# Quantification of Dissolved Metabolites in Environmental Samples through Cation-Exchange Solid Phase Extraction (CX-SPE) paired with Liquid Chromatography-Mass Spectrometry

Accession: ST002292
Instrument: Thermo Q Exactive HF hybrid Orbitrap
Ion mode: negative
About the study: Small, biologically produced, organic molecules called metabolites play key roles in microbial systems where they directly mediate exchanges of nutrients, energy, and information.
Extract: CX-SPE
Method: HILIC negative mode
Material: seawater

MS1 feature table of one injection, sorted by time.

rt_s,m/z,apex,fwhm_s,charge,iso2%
26,166.014,4.2e4,20,-,-
26,158.035,4.2e4,13,-,-
26,241.085,4.1e4,8,-,-
26,172.070,3.8e4,7,-,-
27,146.024,8.6e4,43,-,-
27,229.084,5.1e4,8,-,-
27,152.082,4.1e4,4,-,-
28,503.208,3.8e4,18,-,-
29,198.078,2.2e5,8,-,-
29,158.072,8.7e4,12,-,-
29,135.030,7.6e4,26,-,-
29,187.073,6.8e4,41,-,-
29,134.864,5.8e4,70,-,-
29,96.044,4.4e4,10,-,-
29,158.054,4.3e4,11,-,-
29,223.074,4.2e4,17,-,-
29,215.105,4.0e4,11,-,-
29,115.050,3.9e4,10,-,-
29,149.054,3.6e4,10,-,-
29,119.048,3.5e4,12,-,-
29,164.057,3.5e4,5,-,-
31,248.080,3.5e4,9,-,-
32,185.154,4.1e4,27,-,-
33,188.939,8.7e4,75,-,-
33,215.010,5.8e4,84,-,-
33,113.060,5.7e4,20,-,-
33,227.279,5.4e4,5,-,-
33,265.157,3.8e4,58,-,-
35,185.045,6.0e4,76,-,-
35,61.006,3.5e4,7,-,-
37,100.039,2.1e5,102,-,-
37,125.071,5.8e4,17,-,-
37,227.057,4.7e4,67,-,-
37,386.183,4.1e4,21,-,-
38,61.998,7.6e4,31,-,-
38,169.834,3.5e4,17,-,-
39,136.891,5.9e4,17,-,-
39,227.270,5.0e4,5,-,-
39,131.061,4.6e4,19,-,-
39,172.070,3.8e4,10,-,-
39,119.048,3.5e4,13,-,-
40,132.867,8.6e4,52,-,-
42,114.019,1.1e5,35,-,-
42,193.073,8.7e4,10,-,-
42,218.105,5.5e4,28,-,-
42,164.057,4.6e4,13,-,-
42,141.066,4.3e4,11,-,-
42,61.010,4.2e4,17,-,-
42,240.089,3.9e4,7,-,-
43,111.055,2.7e5,27,-,-
43,186.078,2.7e5,18,-,-
43,65.997,2.6e5,8,-,-
43,107.024,2.6e5,7,-,-
43,99.019,2.5e5,17,-,-
43,90.009,2.4e5,7,-,-
43,93.008,2.4e5,7,-,-
43,138.066,2.4e5,17,-,-
43,175.062,2.3e5,19,-,-
43,108.056,2.1e5,8,-,-
43,177.078,2.1e5,11,-,-
43,173.083,2.1e5,15,-,-
43,162.067,2.1e5,11,-,-
43,135.067,2.0e5,18,-,-
43,69.008,2.0e5,8,-,-
43,123.067,2.0e5,7,-,-
43,146.072,2.0e5,27,-,-
43,76.987,1.8e5,8,-,-
43,108.019,1.8e5,7,-,-
43,134.071,1.8e5,11,-,-
43,172.062,1.8e5,21,-,-
43,116.024,1.7e5,5,-,-
43,121.040,1.6e5,21,-,-
43,161.083,1.5e5,17,-,-
43,119.060,1.2e5,15,-,-
43,161.046,1.2e5,6,-,-
43,107.037,1.2e5,10,-,-
43,200.094,1.2e5,15,-,-
43,104.024,1.2e5,8,-,-
43,174.078,1.1e5,18,-,-
43,225.089,1.1e5,18,-,-
43,94.029,1.1e5,11,-,-
43,160.051,1.1e5,10,-,-
43,79.029,1.1e5,8,-,-
43,165.077,1.0e5,10,-,-
43,216.089,9.8e4,21,-,-
43,204.089,9.6e4,10,-,-
43,135.055,9.5e4,22,-,-
43,134.059,8.8e4,7,-,-
43,152.046,8.7e4,12,-,-
43,94.040,8.2e4,14,-,-
43,199.074,8.2e4,9,-,-
43,146.046,6.8e4,9,-,-
43,94.004,6.0e4,27,-,-
43,211.074,6.0e4,27,-,-
43,230.105,5.9e4,44,-,-
43,93.045,5.5e4,16,-,-
43,242.105,5.2e4,24,-,-
43,176.094,4.8e4,28,-,-
43,125.899,4.6e4,54,-,-
43,132.020,4.1e4,15,-,-
43,158.035,4.0e4,12,-,-
43,182.047,3.9e4,13,-,-
43,103.029,3.5e4,12,-,-
44,190.073,1.2e5,19,-,-
44,156.056,9.2e4,11,-,-
44,95.060,8.3e4,8,-,-
44,237.090,7.6e4,11,-,-
44,140.046,6.2e4,29,-,-
44,150.030,6.1e4,18,-,-
44,121.059,5.5e4,38,-,-
44,229.084,4.6e4,28,-,-
44,189.089,4.5e4,23,-,-
44,137.071,4.3e4,20,-,-
44,205.073,4.3e4,11,-,-
45,61.002,2.2e5,6,-,-
45,178.073,4.0e4,45,-,-
46,196.064,9.7e4,37,-,-
46,117.091,9.3e4,67,-,-
46,212.134,6.6e4,28,-,-
46,191.057,6.3e4,27,-,-
46,117.055,5.1e4,37,-,-
46,250.145,5.0e4,61,-,-
46,113.023,4.5e4,6,-,-
46,257.240,4.3e4,40,-,-
46,176.046,4.3e4,8,-,-
46,205.050,3.8e4,26,-,-
46,162.030,3.7e4,7,-,-
46,275.093,3.6e4,6,-,-
46,208.043,3.5e4,47,-,-
47,206.163,8.9e4,85,-,-
47,473.284,8.4e4,53,1,-
47,61.027,6.1e4,29,-,-
47,227.259,5.9e4,7,-,-
47,379.138,4.4e4,22,-,-
47,114.055,4.0e4,31,-,-
51,328.156,5.1e4,62,-,-
52,337.331,7.6e4,86,-,-
52,248.080,4.2e4,6,-,-
52,273.077,3.9e4,36,-,-
52,281.249,5.0e4,62,-,-
53,381.204,1.3e5,123,-,-
53,61.017,9.7e4,8,-,-
53,61.005,4.5e4,8,-,-
54,223.074,5.3e4,11,-,-
54,126.066,3.5e4,9,-,-
55,109.051,1.1e5,9,-,-
55,94.004,5.4e4,10,-,-
55,100.960,4.7e4,79,-,-
55,326.188,4.6e4,21,-,-
56,108.019,2.3e5,8,-,-
56,69.008,2.0e5,8,-,-
56,160.062,1.5e5,8,-,-
56,179.057,6.8e4,24,-,-
56,176.057,6.7e4,7,-,-
56,149.083,6.2e4,12,-,-
56,115.050,5.6e4,18,-,-
56,233.155,5.5e4,60,-,-
56,172.070,5.3e4,15,-,-
56,131.043,5.2e4,11,-,-
56,159.030,5.2e4,8,-,-
56,112.051,5.0e4,26,-,-
56,266.117,5.0e4,6,-,-
56,115.014,4.9e4,10,-,-
56,228.205,4.7e4,30,-,-
56,83.043,4.6e4,18,-,-
56,251.105,4.0e4,12,-,-
56,172.051,3.9e4,12,-,-
56,164.065,3.7e4,10,-,-
56,119.048,3.5e4,11,-,-
57,196.065,9.7e4,42,-,-
57,241.085,3.5e4,8,-,-
58,61.001,2.5e5,7,-,-
58,115.075,1.9e5,76,-,-
58,420.171,4.7e4,81,-,-
58,269.103,3.8e4,10,-,-
58,136.942,3.7e4,14,-,-
58,134.046,3.5e4,23,-,-
59,164.057,4.2e4,7,-,-
59,147.056,3.7e4,11,-,-
60,123.901,7.9e4,86,-,-
60,215.093,3.8e4,10,-,-
61,235.122,1.2e5,83,-,-
63,227.244,4.9e4,10,-,-
64,170.101,4.4e4,57,-,-
64,82.960,4.0e4,42,-,-
64,135.970,3.7e4,10,-,-
65,173.957,4.1e4,62,-,-
65,124.001,4.0e4,32,-,-
65,393.010,3.8e4,80,-,-
65,277.145,3.7e4,22,-,-
65,386.183,3.6e4,19,-,-
66,61.003,5.2e4,12,-,-
67,164.035,5.2e4,56,-,-
68,122.035,2.5e5,3,-,-
68,172.062,2.1e5,5,-,-
68,135.067,2.0e5,5,-,-
68,189.078,2.0e5,5,-,-
68,210.078,1.2e5,6,-,-
68,161.046,1.2e5,7,-,-
68,146.035,1.0e5,18,-,-
68,147.031,4.6e4,11,-,-
68,218.105,4.2e4,14,-,-
68,176.057,3.9e4,22,-,-
68,151.051,3.9e4,14,-,-
68,197.083,3.8e4,53,-,-
68,123.008,3.6e4,9,-,-
68,159.067,2.9e5,4,-,-
68,186.078,2.5e5,5,-,-
68,175.062,2.4e5,4,-,-
68,138.066,1.9e5,6,-,-
68,144.056,1.8e5,5,-,-
68,198.078,1.6e5,4,-,-
68,121.040,1.6e5,6,-,-
68,149.046,1.5e5,6,-,-
68,134.071,1.4e5,12,-,-
68,161.083,1.3e5,5,-,-
68,119.060,1.2e5,6,-,-
68,190.073,1.1e5,8,-,-
68,108.019,1.1e5,5,-,-
68,160.062,9.5e4,7,-,-
68,69.008,8.9e4,20,-,-
68,135.056,8.2e4,16,-,-
68,191.094,8.1e4,7,-,-
68,76.987,6.4e4,17,-,-
68,149.083,5.6e4,4,-,-
68,115.050,3.5e4,15,-,-
68,251.106,3.5e4,6,-,-
69,61.005,4.9e4,16,-,-
70,61.027,5.7e4,11,-,-
73,227.105,6.5e4,15,-,-
73,61.010,3.9e4,6,-,-
74,152.035,3.9e4,13,-,-
75,269.103,4.7e4,17,-,-
75,151.070,3.5e4,7,-,-
76,227.230,5.4e4,8,-,-
77,104.024,9.1e4,15,-,-
77,326.188,6.8e4,9,-,-
77,137.046,5.2e4,21,-,-
77,269.249,4.4e4,9,-,-
77,193.073,4.3e4,8,-,-
77,258.922,3.5e4,8,-,-
78,90.009,3.0e5,6,-,-
78,122.035,2.5e5,6,-,-
78,93.008,2.4e5,4,-,-
78,225.089,1.3e5,4,-,-
78,339.201,1.2e5,30,1,-
78,216.089,1.1e5,9,-,-
78,188.057,7.0e4,16,-,-
78,115.029,6.8e4,7,-,-
78,155.035,5.6e4,7,-,-
78,239.113,5.3e4,83,-,-
78,178.062,4.9e4,11,-,-
78,199.062,4.5e4,6,-,-
78,229.084,4.4e4,11,-,-
78,255.100,4.3e4,8,-,-
78,187.073,4.2e4,17,-,-
78,182.047,4.2e4,6,-,-
78,215.093,4.1e4,7,-,-
78,158.035,4.0e4,8,-,-
78,230.105,4.0e4,9,-,-
78,147.056,3.9e4,15,-,-
78,200.057,3.5e4,8,-,-
79,110.939,4.0e4,61,-,-
81,61.002,1.5e5,6,-,-
81,265.148,1.2e5,9,-,-
81,151.039,3.7e4,10,-,-
82,298.944,6.2e4,5,-,-
83,334.182,6.2e4,7,-,-
83,227.223,5.2e4,8,-,-
83,205.050,3.5e4,31,-,-
84,252.088,2.1e5,8,-,-
84,251.096,5.9e4,5,-,-
84,223.029,4.2e4,10,-,-
84,235.954,3.8e4,18,-,-
85,222.077,9.0e4,10,-,-
85,221.155,6.4e4,29,-,-
85,168.989,6.1e4,4,-,-
85,300.088,3.7e4,8,-,-
86,224.056,1.9e5,8,-,-
86,253.145,1.4e5,13,1,-
86,239.129,1.2e5,7,-,-
86,209.155,1.0e5,8,-,-
86,298.072,7.3e4,9,-,-
86,281.119,6.6e4,9,-,-
86,207.139,6.5e4,8,-,-
86,288.019,4.9e4,5,-,-
86,195.139,4.8e4,8,-,-
86,285.271,3.8e4,8,-,-
87,326.086,2.7e5,9,1,-
87,227.990,2.5e5,8,-,-
87,231.160,8.4e4,5,-,-
87,247.098,6.7e4,9,-,-
87,169.061,6.4e4,7,-,-
87,233.082,5.4e4,4,-,-
87,213.186,5.3e4,10,-,-
87,252.063,4.9e4,4,-,-
87,236.105,4.7e4,6,-,-
88,211.036,9.1e4,6,-,-
88,245.119,8.3e4,11,-,-
88,133.065,7.3e4,50,-,-
88,261.114,6.7e4,16,-,-
88,281.082,6.6e4,8,-,-
88,273.077,6.2e4,8,-,-
88,193.087,6.0e4,5,-,-
88,295.098,5.6e4,7,-,-
88,313.145,4.5e4,7,-,-
88,225.150,3.9e4,7,-,-
88,183.004,3.5e4,42,-,-
89,278.119,2.0e5,7,-,-
89,185.154,1.7e5,8,-,-
89,329.140,3.7e4,8,-,-
90,281.151,2.8e5,7,1,-
90,224.093,2.3e5,8,-,-
90,237.129,2.2e5,5,-,-
90,257.119,1.0e5,7,-,-
90,237.092,9.4e4,7,-,-
90,230.140,5.5e4,5,-,-
90,283.134,5.4e4,6,-,-
90,297.113,5.2e4,8,-,-
90,289.055,5.0e4,7,-,-
91,196.025,1.1e5,6,-,-
91,235.114,1.1e5,5,-,-
91,315.070,8.3e4,8,-,-
91,239.060,8.1e4,6,-,-
91,271.098,7.1e4,8,-,-
91,267.103,6.8e4,8,-,-
91,61.036,5.8e4,9,-,-
91,147.019,4.8e4,22,-,-
91,297.078,4.6e4,5,-,-
91,287.093,4.0e4,8,-,-
92,210.023,2.3e5,6,-,-
92,213.150,2.3e5,7,-,-
92,279.034,1.7e5,6,-,-
92,209.097,1.2e5,9,-,-
92,285.114,8.2e4,8,-,-
92,217.144,7.6e4,6,-,-
92,299.129,7.4e4,5,-,-
92,197.020,7.2e4,5,-,-
92,287.129,7.1e4,11,-,-
93,207.081,1.5e5,7,-,-
93,258.044,1.3e5,11,-,-
93,259.098,1.2e5,8,-,-
93,243.103,1.2e5,7,-,-
93,162.982,1.0e5,5,-,-
93,207.066,8.1e4,5,-,-
93,301.109,7.5e4,11,-,-
93,210.999,7.2e4,7,-,-
93,271.134,5.7e4,8,-,-
93,379.138,5.0e4,7,-,-
94,61.002,2.2e5,12,-,-
94,193.050,1.6e5,8,-,-
94,301.054,1.6e5,7,-,-
94,84.008,1.3e5,80,-,-
94,308.027,1.1e5,4,-,-
94,227.093,9.1e4,7,-,-
94,251.072,9.1e4,16,-,-
94,283.098,6.6e4,9,-,-
95,199.134,1.7e5,8,-,-
95,249.970,1.5e5,89,-,-
95,226.108,1.3e5,7,-,-
96,283.639,3.0e5,14,-,-
96,221.082,2.8e5,6,-,-
96,238.109,2.8e5,283,-,-
96,250.037,2.6e5,254,-,-
96,80.011,2.3e5,296,-,-
96,267.067,2.1e5,6,-,-
96,144.056,1.5e5,3,-,-
96,167.053,1.5e5,92,-,-
96,239.140,1.5e5,16,-,-
96,233.119,1.2e5,6,-,-
96,61.027,1.2e5,15,-,-
96,166.957,7.4e4,6,-,-
97,215.165,2.6e5,8,-,-
97,283.629,2.1e5,14,-,-
97,201.149,1.8e5,10,-,-
97,177.092,1.7e5,11,-,-
97,91.980,1.1e5,12,-,-
97,61.036,1.1e5,16,-,-
97,196.065,9.8e4,19,-,-
97,101.023,9.1e4,18,-,-
97,360.156,5.8e4,6,-,-
98,287.039,2.6e5,8,-,-
98,116.934,2.5e5,128,-,-
98,92.049,2.3e5,15,-,-
98,135.035,2.0e5,9,-,-
98,63.961,1.8e5,8,-,-
98,61.017,1.6e5,9,-,-
98,165.055,1.4e5,10,-,-
98,126.904,8.7e4,23,-,-
99,198.059,2.7e5,8,-,-
99,159.102,2.4e5,7,-,-
99,227.210,1.9e5,7,-,-
99,146.097,1.5e5,9,-,-
99,248.054,1.2e5,23,-,-
99,64.000,9.1e4,23,-,-
99,227.002,2.2e5,6,-,-
99,314.068,2.1e5,7,-,-
99,138.019,1.9e5,10,-,-
99,122.024,1.4e5,8,-,-
99,196.025,9.5e4,13,-,-
